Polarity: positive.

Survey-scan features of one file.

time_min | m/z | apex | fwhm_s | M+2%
2.11 | 130.972 | 1.3e1 | 12 | -
2.11 | 108.964 | 1.0e1 | 13 | -
2.11 | 143.465 | 4.1e0 | 10 | -
2.13 | 236.951 | 1.0e1 | 11 | -
2.13 | 528.756 | 6.1e0 | 6 | -
2.13 | 195.937 | 5.1e0 | 10 | -
2.13 | 241.163 | 5.1e0 | 8 | -
2.13 | 290.005 | 4.1e0 | 6 | -
2.14 | 100.966 | 1.2e1 | 8 | -
2.14 | 103.968 | 9.7e0 | 14 | -
2.14 | 341.833 | 7.1e0 | 11 | -
2.18 | 102.512 | 1.1e1 | 7 | -
2.18 | 384.857 | 1.0e1 | 13 | -
2.18 | 339.825 | 9.1e0 | 11 | -
2.18 | 270.895 | 5.1e0 | 13 | -
2.19 | 179.001 | 9.3e0 | 20 | -
2.21 | 380.854 | 1.4e1 | 7 | -
2.21 | 158.012 | 9.1e0 | 12 | -
2.21 | 671.646 | 3.0e0 | 7 | -
2.23 | 381.860 | 1.0e1 | 11 | -
2.24 | 101.100 | 4.1e0 | 5 | -
2.26 | 301.872 | 1.0e1 | 8 | -
2.26 | 201.988 | 6.1e0 | 5 | -
2.28 | 130.975 | 1.7e1 | 12 | -
2.28 | 298.870 | 7.4e0 | 10 | -
2.30 | 125.973 | 1.9e1 | 31 | -
2.30 | 236.955 | 1.1e1 | 8 | -
2.30 | 100.979 | 7.8e0 | 9 | -
2.30 | 374.871 | 5.1e0 | 7 | -
2.31 | 127.973 | 4.1e0 | 11 | -
2.33 | 116.969 | 1.0e1 | 8 | -
2.33 | 117.939 | 9.0e0 | 12 | -
2.33 | 100.961 | 8.0e0 | 10 | -
2.33 | 128.044 | 5.1e0 | 9 | -
2.35 | 144.972 | 9.1e0 | 6 | -
2.35 | 108.523 | 6.1e0 | 8 | -
2.35 | 163.947 | 6.1e0 | 11 | -
2.36 | 112.963 | 1.2e1 | 7 | -
2.36 | 382.862 | 1.1e1 | 14 | -
2.36 | 102.512 | 7.1e0 | 5 | -
2.36 | 225.899 | 3.7e0 | 11 | -
2.38 | 101.015 | 1.7e1 | 29 | -
2.38 | 102.968 | 8.2e0 | 8 | -
2.40 | 153.970 | 9.1e0 | 6 | -
2.40 | 213.977 | 5.1e0 | 7 | -
2.41 | 149.942 | 1.1e1 | 15 | -
2.43 | 380.870 | 9.1e0 | 12 | -
2.43 | 103.971 | 7.7e0 | 8 | -
2.43 | 211.939 | 5.1e0 | 7 | -
2.45 | 114.976 | 1.4e1 | 8 | -
2.47 | 116.975 | 9.7e0 | 7 | -
2.48 | 135.979 | 1.6e1 | 25 | -
2.48 | 130.054 | 7.1e0 | 8 | -
2.48 | 308.904 | 5.1e0 | 7 | -
2.50 | 153.967 | 7.1e0 | 7 | -
2.52 | 126.981 | 1.1e1 | 5 | -
2.52 | 118.964 | 9.1e0 | 8 | -
2.52 | 112.960 | 8.1e0 | 9 | -
2.53 | 182.973 | 1.9e1 | 13 | -
2.53 | 124.966 | 1.1e1 | 28 | -
2.53 | 298.099 | 1.0e1 | 10 | -
2.55 | 102.511 | 7.1e0 | 8 | -
2.57 | 130.972 | 1.8e1 | 22 | -
2.57 | 383.860 | 1.3e1 | 14 | -
2.57 | 109.978 | 6.1e0 | 5 | -
2.58 | 184.932 | 7.9e0 | 7 | -
2.60 | 151.047 | 8.7e0 | 5 | -
2.62 | 108.969 | 1.9e1 | 42 | -
2.62 | 128.037 | 7.1e0 | 7 | -
2.64 | 145.059 | 1.7e1 | 5 | -
2.64 | 160.048 | 1.1e1 | 5 | -
2.65 | 286.869 | 4.1e0 | 8 | -
2.67 | 100.964 | 1.5e1 | 9 | -
2.69 | 297.100 | 1.8e1 | 9 | -
2.69 | 300.878 | 1.0e1 | 9 | -
2.69 | 101.100 | 6.1e0 | 6 | -
2.69 | 183.967 | 4.1e0 | 8 | -
2.70 | 144.969 | 1.1e1 | 11 | -
2.70 | 146.962 | 1.0e1 | 12 | -
2.70 | 102.969 | 4.1e0 | 11 | -
2.72 | 211.447 | 9.1e0 | 9 | -
2.72 | 116.959 | 9.1e0 | 9 | -
2.72 | 298.099 | 7.5e0 | 11 | -
2.72 | 153.136 | 7.1e0 | 11 | -
2.74 | 187.930 | 9.9e0 | 4 | -
2.74 | 147.938 | 9.9e0 | 9 | -
2.75 | 135.974 | 1.3e1 | 10 | -
2.79 | 267.911 | 1.2e1 | 14 | -
2.79 | 108.521 | 1.1e1 | 23 | -
2.79 | 102.969 | 4.1e0 | 11 | -
2.79 | 165.994 | 4.1e0 | 10 | -
2.81 | 110.983 | 9.1e0 | 9 | -
2.81 | 171.159 | 4.1e0 | 8 | -
2.84 | 109.974 | 1.1e1 | 17 | -
2.86 | 124.965 | 1.2e1 | 11 | -
2.87 | 155.977 | 7.9e0 | 8 | -
2.89 | 382.866 | 1.0e1 | 4 | -
2.89 | 118.968 | 9.1e0 | 6 | -
2.91 | 388.874 | 9.1e0 | 8 | -
2.91 | 298.868 | 8.1e0 | 11 | -
2.92 | 135.983 | 1.6e1 | 5 | -
2.92 | 307.094 | 5.1e0 | 8 | -
2.94 | 111.024 | 1.5e1 | 11 | -
2.94 | 103.968 | 1.3e1 | 26 | -
2.94 | 189.934 | 9.1e0 | 6 | -
2.94 | 185.930 | 6.2e0 | 10 | -
2.96 | 296.874 | 7.1e0 | 10 | -
2.96 | 250.877 | 6.1e0 | 10 | -
2.96 | 100.937 | 4.1e0 | 8 | -
2.98 | 119.965 | 1.2e1 | 9 | -
2.99 | 126.978 | 1.4e1 | 11 | -
2.99 | 302.868 | 1.3e1 | 8 | -
3.01 | 391.301 | 9.1e0 | 14 | -
3.01 | 146.965 | 8.1e0 | 8 | -
3.03 | 153.967 | 1.0e1 | 11 | -
3.03 | 102.512 | 1.0e1 | 26 | -
3.04 | 339.124 | 1.6e1 | 3 | -
3.04 | 306.898 | 9.1e0 | 8 | -
3.04 | 118.971 | 5.9e0 | 9 | -
3.06 | 297.106 | 1.8e1 | 5 | -
3.06 | 147.960 | 1.5e1 | 14 | -
3.06 | 243.902 | 6.1e0 | 9 | -
3.06 | 102.973 | 6.1e0 | 8 | -
3.08 | 281.065 | 1.7e1 | 3 | -
3.08 | 144.974 | 1.2e1 | 13 | -
3.08 | 185.998 | 9.9e0 | 4 | -
3.08 | 257.872 | 4.5e0 | 5 | -
3.13 | 124.967 | 1.3e1 | 12 | -
3.13 | 187.936 | 1.0e1 | 5 | -
3.16 | 304.869 | 1.3e1 | 5 | -
3.16 | 102.016 | 6.1e0 | 12 | -
3.18 | 183.932 | 4.1e0 | 10 | -
3.20 | 130.974 | 1.7e1 | 14 | -
3.20 | 126.975 | 9.1e0 | 12 | -
3.21 | 392.908 | 5.1e0 | 10 | -
3.23 | 133.942 | 5.1e0 | 6 | -
3.26 | 114.973 | 1.9e1 | 10 | -
3.26 | 159.969 | 1.2e1 | 10 | -
3.26 | 103.974 | 1.0e1 | 9 | -
3.26 | 282.074 | 5.1e0 | 6 | -
3.26 | 106.913 | 4.1e0 | 8 | -
3.28 | 110.985 | 6.1e0 | 8 | -
3.30 | 108.520 | 8.1e0 | 12 | -
3.30 | 184.929 | 7.1e0 | 9 | -
3.30 | 265.874 | 7.1e0 | 8 | -
3.30 | 102.970 | 7.1e0 | 7 | -
3.30 | 195.931 | 7.1e0 | 7 | -
3.30 | 101.103 | 5.4e0 | 9 | -
3.32 | 102.512 | 8.8e0 | 5 | -
3.33 | 119.964 | 1.5e1 | 27 | -
3.33 | 118.968 | 7.9e0 | 9 | -
3.35 | 384.851 | 1.4e1 | 10 | -
3.35 | 109.974 | 1.1e1 | 12 | -
3.37 | 380.861 | 1.1e1 | 15 | -
3.37 | 298.875 | 1.1e1 | 9 | -
3.38 | 267.911 | 1.1e1 | 11 | -
3.40 | 112.960 | 1.2e1 | 9 | -
3.40 | 100.971 | 1.1e1 | 7 | -
3.40 | 153.967 | 7.1e0 | 11 | -
3.43 | 128.038 | 7.1e0 | 5 | -
3.45 | 127.047 | 7.4e0 | 9 | -
3.47 | 124.963 | 1.1e1 | 13 | -
3.47 | 181.939 | 1.1e1 | 8 | -
3.47 | 101.061 | 7.1e0 | 10 | -
3.49 | 110.981 | 7.7e0 | 7 | -
3.50 | 161.978 | 1.0e1 | 17 | -
3.52 | 380.861 | 1.1e1 | 15 | -
3.52 | 331.843 | 5.1e0 | 7 | -
3.52 | 133.938 | 5.1e0 | 5 | -
3.54 | 187.940 | 1.3e1 | 11 | -
3.54 | 112.019 | 1.2e1 | 6 | -
3.54 | 103.970 | 1.1e1 | 22 | -
3.54 | 146.961 | 6.1e0 | 7 | -
3.57 | 159.973 | 1.1e1 | 8 | -
3.57 | 186.000 | 1.0e1 | 14 | -
3.59 | 153.970 | 9.1e0 | 16 | -
3.59 | 418.900 | 3.0e0 | 10 | -
3.60 | 642.254 | 1.0e1 | 5 | -
3.60 | 118.967 | 9.8e0 | 9 | -
3.60 | 185.936 | 9.3e0 | 15 | -
3.60 | 108.521 | 8.1e0 | 18 | -
3.62 | 185.931 | 1.1e1 | 11 | -
3.62 | 388.858 | 7.4e0 | 7 | -
3.66 | 209.165 | 1.9e1 | 6 | -
3.66 | 119.964 | 1.5e1 | 27 | -
3.66 | 126.975 | 1.3e1 | 26 | -
3.66 | 313.920 | 7.1e0 | 5 | -
3.67 | 297.101 | 1.6e1 | 9 | -
3.67 | 187.933 | 1.3e1 | 8 | -
3.67 | 116.960 | 7.4e0 | 7 | -
3.69 | 112.021 | 1.0e1 | 7 | -
3.72 | 272.889 | 7.1e0 | 9 | -
3.74 | 124.964 | 1.6e1 | 13 | -
3.74 | 156.997 | 9.1e0 | 7 | -
3.74 | 113.945 | 8.1e0 | 11 | -
3.76 | 102.963 | 8.9e0 | 5 | -
3.76 | 189.940 | 5.1e0 | 4 | -
3.77 | 111.024 | 1.9e1 | 4 | -
3.77 | 187.972 | 7.1e0 | 9 | -
3.77 | 102.016 | 7.1e0 | 8 | -
